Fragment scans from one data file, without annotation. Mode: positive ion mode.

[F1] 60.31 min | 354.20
354.2000 100
